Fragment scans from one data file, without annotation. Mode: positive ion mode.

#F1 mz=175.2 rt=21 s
≤ 10 %: 113.9
10–30 %: 129.9
30–70 %: 59.8, 115.9, 157.9
> 70 %: 157.0

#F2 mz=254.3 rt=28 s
≤ 10 %: 196.7, 212.0, 219.9
10–30 %: 195.9, 238.0
> 70 %: 194.0, 195.0, 237.0

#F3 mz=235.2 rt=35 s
≤ 10 %: 69.8, 110.9, 163.0, 166.8, 174.9, 190.9, 207.9, 217.9
10–30 %: 137.8, 189.9, 216.9
30–70 %: 109.8, 161.9, 207.0
> 70 %: 165.8

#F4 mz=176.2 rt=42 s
≤ 10 %: 70.2, 72.2, 111.9, 112.7, 114.1, 114.9, 117.7, 131.5, 140.3, 158.9, 175.9
10–30 %: 60.8, 130.8
30–70 %: 116.0, 116.7, 130.2
> 70 %: 60.1, 157.1, 158.0

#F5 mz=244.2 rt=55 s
≤ 10 %: 83.9, 115.8, 129.8, 147.9, 180.9, 183.9, 184.9, 186.7, 198.9, 208.9, 214.0, 215.0, 225.0
10–30 %: 128.9, 217.0, 227.9
> 70 %: 146.9, 226.0, 226.9

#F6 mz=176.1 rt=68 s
≤ 10 %: 70.1, 72.1, 112.1, 112.8, 114.3, 140.2, 175.9
10–30 %: 60.6, 115.7, 130.7
30–70 %: 60.0, 116.4, 130.2
> 70 %: 157.1, 158.1

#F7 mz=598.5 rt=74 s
≤ 10 %: 348.1, 370.1, 388.2, 456.2, 461.3, 484.2, 579.2, 581.2
10–30 %: 455.2, 483.2, 580.2
30–70 %: 502.1
> 70 %: 501.2

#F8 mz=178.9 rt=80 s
≤ 10 %: 95.8, 104.9, 106.9, 110.9, 118.9, 119.9, 122.9, 134.9, 136.0, 149.0, 149.9, 161.9, 162.9
10–30 %: 83.8, 121.9, 133.8, 150.9, 159.8
30–70 %: 94.8, 109.8, 160.9
> 70 %: 132.8, 136.8

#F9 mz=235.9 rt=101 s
≤ 10 %: 69.8, 110.8, 135.9, 162.9, 166.9, 174.9, 191.0, 207.9, 217.9
10–30 %: 137.8, 189.9, 216.9
30–70 %: 109.9, 161.9, 207.0
> 70 %: 165.9

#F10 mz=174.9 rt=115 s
≤ 10 %: 60.6, 70.0, 72.0, 112.1, 114.2, 116.7, 140.1
10–30 %: 175.1
30–70 %: 130.2
> 70 %: 60.0, 116.1, 157.0, 158.0

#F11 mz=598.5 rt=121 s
≤ 10 %: 348.1, 370.1, 456.2, 461.2, 484.2, 492.1, 510.1, 554.2, 581.2, 582.1
10–30 %: 455.2, 483.2, 502.2, 579.1, 580.2
> 70 %: 501.2

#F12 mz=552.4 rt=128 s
≤ 10 %: 324.1, 342.1, 343.1, 409.1, 421.2, 437.1, 438.2, 456.1, 507.1, 508.1, 533.1, 535.1, 536.2
10–30 %: 440.1, 534.1
30–70 %: 455.1
> 70 %: 439.1

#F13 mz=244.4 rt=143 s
≤ 10 %: 83.9, 115.9, 129.9, 147.9, 180.9, 184.9, 186.7, 198.9, 209.0
10–30 %: 128.9, 217.0, 227.9
30–70 %: 146.9
> 70 %: 226.0, 226.9

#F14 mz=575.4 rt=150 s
≤ 10 %: 211.0, 251.0, 274.1, 347.1, 348.1, 420.2, 421.2, 429.1, 430.2, 437.2, 448.3, 460.1, 477.1, 478.2, 479.1, 485.1, 513.1, 517.1, 518.2, 529.2, 531.1, 532.2
10–30 %: 326.0, 447.2, 459.1, 461.1, 463.1, 512.1, 528.1, 530.2, 559.2
30–70 %: 273.0, 462.1, 556.2, 557.2
> 70 %: 558.2

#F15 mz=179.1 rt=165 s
≤ 10 %: 69.9, 82.9, 95.9, 104.9, 106.9, 110.9, 118.9, 122.9, 136.0, 137.9, 149.0, 149.9, 151.9, 162.9
10–30 %: 83.8, 121.9, 134.9, 150.9, 159.8, 161.9
30–70 %: 94.8, 109.8, 133.8, 161.0
> 70 %: 132.8, 136.8

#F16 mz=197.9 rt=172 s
≤ 10 %: 80.7, 114.9, 169.9, 180.9
10–30 %: 168.9, 179.9
> 70 %: 178.9

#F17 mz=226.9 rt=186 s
≤ 10 %: 130.0, 169.0, 197.9, 207.9, 211.0
10–30 %: 69.8, 198.9, 209.9
30–70 %: 128.8
> 70 %: 208.9

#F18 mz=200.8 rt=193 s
≤ 10 %: 69.8, 82.8, 83.9, 117.9, 128.9, 132.9, 141.0, 153.0, 153.9, 155.9, 156.9, 158.9, 172.0, 173.9
10–30 %: 62.8, 85.9, 154.9, 172.9, 181.9, 184.0
> 70 %: 182.9

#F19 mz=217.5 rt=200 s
≤ 10 %: 70.9, 121.0, 128.9, 148.0, 148.9, 157.0, 172.0, 172.9, 175.0, 189.0, 201.0
10–30 %: 198.9, 199.9
30–70 %: 119.8
> 70 %: 69.8

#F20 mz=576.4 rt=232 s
≤ 10 %: 183.0, 223.0, 274.0, 327.1, 347.1, 348.1, 429.2, 439.2, 447.2, 448.2, 460.1, 478.3, 480.2, 513.2, 530.2, 531.2
10–30 %: 210.9, 251.0, 273.1, 463.2, 494.3, 557.1, 560.2
30–70 %: 326.1, 461.1, 462.1, 559.2
> 70 %: 558.2

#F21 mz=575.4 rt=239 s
≤ 10 %: 211.0, 274.0, 348.2, 429.2, 460.2, 478.2, 513.2, 517.1, 528.2, 530.2, 531.2
10–30 %: 251.1, 447.2, 459.1, 463.2, 512.2, 556.2, 559.2
30–70 %: 273.0, 326.1, 461.1, 462.2, 557.2
> 70 %: 558.2

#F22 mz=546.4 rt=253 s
≤ 10 %: 333.1, 334.1, 350.2, 404.2, 432.1, 458.2, 502.3, 503.2, 516.1, 527.1
10–30 %: 403.2, 431.1, 450.2, 501.2, 515.1, 528.1, 529.2, 530.2
30–70 %: 419.1
> 70 %: 449.3

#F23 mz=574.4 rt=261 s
≤ 10 %: 255.0, 346.1, 347.1, 348.1, 420.2, 421.1, 429.2, 430.1, 447.3, 458.1, 459.1, 460.2, 476.2, 485.2, 517.2, 531.1, 538.3, 545.2, 551.5, 555.2
10–30 %: 274.1, 461.2, 513.2, 528.2, 529.2, 530.2
30–70 %: 462.2, 512.2, 556.1, 557.2
> 70 %: 273.0, 558.2

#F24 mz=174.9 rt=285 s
≤ 10 %: 113.9
10–30 %: 129.9
30–70 %: 59.8, 115.8, 157.9
> 70 %: 156.9

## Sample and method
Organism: Homo sapiens, Escherichia coli
Instrument: LTQ FT
Method: nanoDESI scan range 120-600 m/z
Time: 24 hours
Material: A549 epithelial cells
Extract: chloroform rinsed
Treatment: E. coli co-culture
Title: A549 Epithelial cell Bacteria Interaction NanoDESI-MS/MS
Repository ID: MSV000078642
